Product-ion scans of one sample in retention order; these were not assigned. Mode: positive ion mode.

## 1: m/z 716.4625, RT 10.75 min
184.0735 22
255.2336 24
283.2642 261
284.2674 56
311.2904 24
313.2729 11
421.2443 14
485.3066 12
560.5082 44
586.5151 13
587.4717 10
701.8033 14
712.6221 72
713.4819 14
713.5602 14
713.6265 102
714.6315 47
716.4632 999

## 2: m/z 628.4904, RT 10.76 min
355.0705 54
560.5020 999
561.4517 77
561.5048 410
562.5107 63
625.3168 45
626.4555 41

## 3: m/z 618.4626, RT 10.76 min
80.9486 178
393.9702 66
413.9737 82
455.9868 74
475.9984 72
477.9894 120
540.0085 246
558.0125 99
560.5024 999
561.4560 179
561.5065 408
562.5134 109
601.5164 63
615.3776 52
615.5031 101
615.5737 67
616.4572 124
616.5822 72

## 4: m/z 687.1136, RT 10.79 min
101.0724 20
164.0057 28
181.0824 26
283.2651 188
284.2681 26
521.4661 22
560.5089 33
561.5070 26
641.4240 27
649.5479 28
672.7754 21
683.5449 54
684.4763 37
684.5541 57
685.4402 251
685.5080 48
685.5696 82
687.1113 999

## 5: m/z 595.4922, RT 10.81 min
237.1087 6
264.2728 6
295.1542 5
309.1693 7
311.3039 5
325.2711 6
341.2697 28
545.4833 22
557.4905 21
558.4893 6
575.4965 42
576.5017 15
592.5515 6
593.3521 8
593.5037 15
595.4931 999

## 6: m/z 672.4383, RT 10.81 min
80.9493 36
179.0680 24
255.2323 31
283.2642 181
284.2719 46
311.2592 116
311.2959 26
364.2655 24
383.3055 28
613.4842 44
613.5607 27
614.4991 40
635.5251 36
669.3344 25
669.5630 73
670.4261 35
670.5583 66
672.4382 999

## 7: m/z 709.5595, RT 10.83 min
181.0855 6
197.0816 6
281.2511 7
285.2292 6
437.3549 6
588.4639 8
639.4977 6
694.6661 7
706.4365 18
706.5743 5
706.6298 6
707.1651 12
707.4476 12
707.5755 6
709.5606 999

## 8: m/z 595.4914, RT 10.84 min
235.1334 27
311.2997 54
312.3262 42
340.3539 27
341.2681 22
545.4933 36
557.4933 31
575.4973 126
576.4990 63
593.3481 27
593.5096 43
595.4930 999

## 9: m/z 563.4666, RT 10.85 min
234.2235 66
250.2536 67
262.2536 271
264.2704 183
265.2741 113
267.2719 213
282.2789 99
299.3059 50
310.3080 43
311.3203 67
327.3344 47
560.5157 480
561.3171 47
561.3999 317
561.5189 211
563.4661 999

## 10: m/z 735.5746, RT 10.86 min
241.2172 5
269.2478 34
307.2590 5
308.2664 6
732.6595 10
733.4702 9
733.6202 12
735.5768 999

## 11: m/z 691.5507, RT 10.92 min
269.2487 29
575.4622 7
632.5576 6
691.5494 999

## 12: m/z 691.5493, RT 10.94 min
107.0870 17
269.2446 46
549.5354 19
563.4777 24
574.5112 31
575.4611 45
575.5157 21
604.5408 24
632.5593 136
633.5699 38
689.4381 51
689.5336 22
689.5829 26
689.7845 26
689.9194 32
691.5493 999

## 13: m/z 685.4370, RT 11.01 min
685.4365 999

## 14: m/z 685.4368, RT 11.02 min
685.4366 999

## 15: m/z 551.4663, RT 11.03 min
238.2547 76
250.2536 340
252.2714 110
264.2704 999
265.2725 191
268.2618 77
278.2867 102
282.2807 182
551.4658 664

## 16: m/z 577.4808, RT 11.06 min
264.2686 8
278.2878 11
561.4877 9
574.5170 135
575.4179 8
575.4626 10
575.5219 59
577.4818 999

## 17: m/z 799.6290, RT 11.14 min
283.2649 20
284.2666 18
796.5233 79
796.6285 248
797.5248 49
797.6316 136
799.6281 999

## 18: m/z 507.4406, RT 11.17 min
123.0422 33
256.2691 50
309.2799 32
504.3428 46
505.3357 105
507.4398 999

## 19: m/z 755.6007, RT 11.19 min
283.2640 7
361.2740 15
755.6016 999

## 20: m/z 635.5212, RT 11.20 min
237.1149 17
264.2719 68
265.2729 14
266.2834 16
280.2627 20
281.2583 14
283.2664 141
284.2729 23
311.2966 143
615.5367 15
620.6355 34
632.5182 25
632.5720 14
633.1509 15
633.3295 19
633.4349 42
633.5458 14
635.5242 999

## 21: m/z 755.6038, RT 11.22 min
95.0899 25
184.0716 21
283.2640 52
311.2971 64
312.2968 19
330.2847 26
361.2764 165
362.2777 53
392.2932 45
589.4799 34
590.4797 21
615.4910 28
641.5166 40
753.5120 20
753.5535 22
753.5938 27
754.0513 18
755.6035 999

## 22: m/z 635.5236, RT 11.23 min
123.0442 19
236.2386 17
252.2688 24
264.2714 109
265.2755 32
282.2872 17
283.2645 109
311.2973 157
312.2929 17
354.3653 15
421.2298 14
615.5344 31
620.6328 58
632.5551 16
633.1508 25
633.4602 58
635.5232 999

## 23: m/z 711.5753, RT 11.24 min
283.2659 5
711.5758 999

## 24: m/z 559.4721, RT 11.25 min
181.0827 27
255.2338 24
269.2481 54
349.1875 22
557.4951 26
557.5651 22
559.4703 999

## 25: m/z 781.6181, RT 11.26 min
146.9821 17
184.0722 19
283.2740 26
309.2850 29
311.2982 28
325.1670 16
615.4985 38
725.4665 76
725.8224 42
726.1449 19
740.8193 24
754.8248 26
755.1564 64
755.4913 40
756.1552 20
778.4996 16
778.8425 17
781.6180 999

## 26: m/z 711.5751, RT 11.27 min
283.2641 5
650.5702 7
711.5757 999

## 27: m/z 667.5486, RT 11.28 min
147.1172 11
237.1111 9
253.1088 13
283.2671 10
295.1519 10
311.2947 19
312.2972 8
646.6749 8
664.4579 27
664.5678 8
665.4673 11
665.5327 22
667.5487 999

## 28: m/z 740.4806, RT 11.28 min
311.2952 47
737.5905 999
738.5952 538
740.4800 354

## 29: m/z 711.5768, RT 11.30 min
137.0636 10
181.0867 10
251.1279 10
283.2635 90
284.2691 19
309.2771 17
311.2957 65
312.3023 28
589.4919 17
639.3712 10
641.5154 84
642.5120 60
650.5724 52
651.5709 23
708.1802 13
709.1537 12
709.5678 10
711.5779 999

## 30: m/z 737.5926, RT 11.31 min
283.2670 5
309.2840 6
311.2961 10
615.4991 8
670.6101 7
711.4739 8
734.4833 6
737.5916 999

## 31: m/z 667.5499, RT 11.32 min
283.2627 7
284.2674 7
311.2909 8
667.5490 999

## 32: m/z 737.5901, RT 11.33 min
109.1052 7
195.1024 9
283.2633 14
311.2872 8
670.6144 37
672.6190 16
681.4349 8
696.1171 15
696.4551 8
711.1344 13
711.4680 10
711.7979 10
734.4868 13
734.8093 10
735.1492 12
735.5140 11
735.6087 12
737.5919 999

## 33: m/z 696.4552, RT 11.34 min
80.9496 18
264.2691 22
283.2668 88
284.2679 42
311.2955 122
312.2968 19
377.2070 19
433.3705 42
537.4304 30
599.4998 23
682.1076 28
692.9393 27
693.4382 39
693.5646 440
693.6861 22
694.4899 21
694.5690 255
696.4574 999

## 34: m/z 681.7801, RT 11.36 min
95.0855 26
283.2656 140
284.2609 23
299.0636 22
311.2955 85
312.3011 31
359.0331 31
552.3436 24
607.4000 24
615.4937 23
620.5652 25
678.4789 34
678.5558 30
679.4609 39
679.5867 105
681.7791 999

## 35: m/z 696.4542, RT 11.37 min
693.5646 999
694.5680 565
696.4564 54

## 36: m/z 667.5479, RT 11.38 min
268.3038 6
283.2633 23
309.2841 7
311.2971 13
312.2979 5
667.5486 999

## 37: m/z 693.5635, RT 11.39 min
311.2924 5
693.5647 999

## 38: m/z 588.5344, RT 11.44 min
123.0432 11
181.0830 9
262.2534 12
264.2705 11
292.2998 25
585.3137 8
585.5140 15
586.5128 10
588.5328 999

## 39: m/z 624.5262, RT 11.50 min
236.2390 62
282.2792 55
475.9876 59
477.9909 47
540.0130 117
559.5204 48
567.4653 57
621.5054 74
622.0309 999
622.4153 41
624.5254 833

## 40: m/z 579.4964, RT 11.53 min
123.0384 19
282.2788 66
283.2810 27
299.3058 38
531.4738 17
537.5327 23
561.4781 39
576.4934 21
577.3871 37
577.4513 20
579.4973 999

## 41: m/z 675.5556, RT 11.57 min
262.2526 12
269.2503 34
270.2573 11
297.2800 43
672.6052 6
672.6460 6
673.3788 5
675.5539 999

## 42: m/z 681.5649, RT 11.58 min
209.0832 9
298.2855 8
551.3455 11
678.5671 20
679.4427 11
679.5535 9
681.5651 999

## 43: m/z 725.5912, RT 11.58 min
123.0425 11
297.2809 11
607.4016 10
612.3975 8
685.4355 80
686.4365 31
687.4467 11
723.5759 11
723.6291 8
725.5922 999

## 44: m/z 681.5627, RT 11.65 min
425.3300 5
617.5123 7
679.5580 6
681.5637 999

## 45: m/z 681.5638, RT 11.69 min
282.2798 8
617.5109 117
618.5131 14
678.4901 16
679.4454 9
681.5623 999

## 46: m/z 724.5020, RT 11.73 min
283.2625 83
311.2948 90
664.5850 81
685.4368 373
686.4379 169
721.5161 41
724.5003 999

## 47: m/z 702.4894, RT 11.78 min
80.9480 98
184.0723 54
207.0985 56
283.2599 70
632.5581 318
633.5563 221
634.5744 473
635.5762 267
636.5756 48
643.5271 104
644.5331 57
699.3462 54
699.6249 51
700.6369 65
702.4895 999

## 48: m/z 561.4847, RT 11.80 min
559.3795 33
559.4158 26
559.5186 657
561.4850 999

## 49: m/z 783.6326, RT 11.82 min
264.2686 6
311.2939 6
312.3047 6
367.1730 6
781.1719 6
781.6282 8
783.6321 999

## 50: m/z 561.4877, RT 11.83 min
250.2535 62
559.4255 63
559.5189 999
561.4860 619

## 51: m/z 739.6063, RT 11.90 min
311.2917 6
669.5353 6
739.6047 999

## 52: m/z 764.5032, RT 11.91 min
101.0703 46
164.0096 56
311.2943 206
312.2995 47
643.5323 82
644.5315 61
735.1512 77
764.5003 999

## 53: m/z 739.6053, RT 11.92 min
735.8150 8
736.1540 10
736.4872 6
737.5800 7
739.6058 999

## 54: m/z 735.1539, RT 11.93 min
255.2345 43
283.2611 212
311.2964 466
312.3022 54
313.3011 45
732.5229 41
732.6503 45
733.5465 46
735.1481 999

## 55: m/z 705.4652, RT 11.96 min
179.1027 38
184.0739 72
311.2963 93
312.3006 97
355.0666 67
643.5281 53
703.4881 45
703.5530 47
705.4639 999

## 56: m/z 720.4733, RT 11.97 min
311.2971 165
463.2162 56
495.2673 70
623.5042 129
625.5081 73
717.4374 83
717.5123 59
717.6123 58
718.4496 66
718.4961 90
720.4748 999

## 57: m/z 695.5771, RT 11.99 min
577.5193 12
597.4881 8
599.4925 9
600.5073 6
653.4484 8
691.7877 5
692.1212 8
692.4575 9
693.4484 8
693.5623 23
695.5797 999

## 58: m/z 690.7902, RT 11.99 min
123.0430 58
181.0800 54
283.2643 449
284.2672 119
311.2966 611
312.2972 96
687.4415 94
687.4970 213
687.6189 62
688.0200 106
688.4847 149
689.0026 58
690.7869 999

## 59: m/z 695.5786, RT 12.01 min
695.5789 999

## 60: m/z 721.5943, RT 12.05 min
123.0410 9
184.0745 21
185.9863 14
282.2827 10
463.2157 13
603.5275 9
605.5085 9
623.5003 21
625.5226 12
685.4404 41
686.4384 10
718.4592 24
719.4601 48
721.5942 999

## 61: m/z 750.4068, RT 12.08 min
361.2738 58
709.3791 999
710.3835 505
711.3798 519
712.3821 198

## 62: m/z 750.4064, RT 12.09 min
361.2729 56
709.3793 999
710.3829 522
711.3798 519
712.3821 196

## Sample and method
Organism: Homo sapiens
Instrument: maXis
Preparation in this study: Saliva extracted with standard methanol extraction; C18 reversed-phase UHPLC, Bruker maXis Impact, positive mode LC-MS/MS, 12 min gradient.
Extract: methanol
Treatment: before tooth brushing
Time: time point 1
Material: saliva
Project: SEED - Saliva Metabolomics
Repository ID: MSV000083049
